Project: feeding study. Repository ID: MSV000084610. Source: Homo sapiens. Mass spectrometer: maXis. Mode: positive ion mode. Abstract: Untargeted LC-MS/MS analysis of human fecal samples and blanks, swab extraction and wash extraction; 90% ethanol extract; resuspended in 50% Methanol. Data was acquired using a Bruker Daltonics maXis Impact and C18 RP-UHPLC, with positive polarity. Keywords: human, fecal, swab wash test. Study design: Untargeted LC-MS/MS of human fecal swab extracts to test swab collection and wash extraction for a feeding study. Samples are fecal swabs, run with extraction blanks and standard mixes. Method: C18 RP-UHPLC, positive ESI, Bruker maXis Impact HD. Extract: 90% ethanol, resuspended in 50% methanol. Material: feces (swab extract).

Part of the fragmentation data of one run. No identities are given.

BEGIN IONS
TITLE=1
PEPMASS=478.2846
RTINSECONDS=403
338.2711 28
337.2684 100
307.2771 16
306.2753 75
181.0794 16
179.1020 13
165.0896 16
151.0730 15
147.1127 13
137.0535 18
123.0785 16
123.0403 38
109.0991 16
107.0832 18
END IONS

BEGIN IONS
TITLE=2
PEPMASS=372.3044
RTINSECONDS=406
372.3053 77
313.2307 15
211.2025 6
144.0987 15
139.0051 6
123.1149 8
123.0775 7
111.0430 6
109.0646 9
105.0668 5
101.0583 9
95.0843 6
93.0688 7
85.0272 100
END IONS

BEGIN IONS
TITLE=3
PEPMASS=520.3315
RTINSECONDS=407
520.3301 18
502.3218 4
337.2677 2
258.1059 3
185.0734 8
184.0704 100
166.0597 2
124.9981 9
104.1054 23
86.0951 5
END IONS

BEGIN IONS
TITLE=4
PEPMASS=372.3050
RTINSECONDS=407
372.3033 49
313.2308 13
211.2026 9
183.0621 6
157.0164 6
153.0878 5
144.0998 15
139.0036 9
123.0781 8
123.0418 8
121.0991 7
95.0862 6
86.0307 5
85.0272 100
END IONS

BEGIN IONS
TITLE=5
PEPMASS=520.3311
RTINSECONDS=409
520.3345 11
502.3232 4
237.1070 3
185.0714 4
184.0705 100
181.0807 3
137.0951 3
137.0543 4
124.9988 5
123.0795 6
104.1054 18
97.0632 4
95.0837 3
86.0942 4
END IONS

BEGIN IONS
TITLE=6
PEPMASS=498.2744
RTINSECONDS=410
326.2616 19
314.2707 21
313.2700 100
267.1155 11
237.1097 14
184.0690 13
181.0787 11
173.0187 12
155.0077 18
137.0565 11
123.0770 16
123.0399 27
109.0995 12
98.9833 16
END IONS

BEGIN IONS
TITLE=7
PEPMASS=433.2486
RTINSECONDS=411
433.2491 100
431.2624 7
373.2314 8
331.2158 9
209.0740 11
197.0768 7
195.0985 8
181.0820 7
159.1139 7
145.0987 7
123.0776 19
123.0402 11
99.0428 8
95.0839 11
END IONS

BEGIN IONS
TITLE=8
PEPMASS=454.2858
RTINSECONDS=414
315.2775 2
314.2722 19
313.2690 100
283.2774 3
282.2746 13
239.2327 3
155.0075 5
123.0786 2
123.0387 3
109.1001 3
85.1013 2
END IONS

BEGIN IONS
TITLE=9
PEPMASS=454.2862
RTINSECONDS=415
315.2776 3
314.2717 23
313.2694 100
283.2804 3
282.2759 13
257.2455 2
239.2313 3
209.0769 4
155.0073 8
123.1138 3
123.0789 2
98.9832 3
95.0834 4
85.0992 2
END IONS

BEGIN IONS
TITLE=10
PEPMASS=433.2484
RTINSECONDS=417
433.2476 100
395.2885 18
373.2281 17
331.2185 14
280.2608 20
251.2336 16
209.0776 18
177.0915 14
163.0710 14
145.0581 34
137.0571 15
123.0762 23
106.0477 12
97.0624 14
END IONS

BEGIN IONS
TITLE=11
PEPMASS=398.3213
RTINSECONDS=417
398.3200 96
339.2480 16
297.2914 26
296.2892 51
267.1169 13
237.1060 14
209.0752 26
193.0773 14
153.1242 11
144.0993 21
123.0787 10
123.0400 19
109.0993 12
85.0273 100
END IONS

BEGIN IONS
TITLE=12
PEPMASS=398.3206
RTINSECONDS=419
398.3202 75
339.2481 21
296.2911 12
219.2092 8
209.0742 11
144.1000 13
125.0946 8
123.0374 6
109.0998 8
107.0841 6
97.0976 5
97.0627 6
85.0271 100
81.0688 7
END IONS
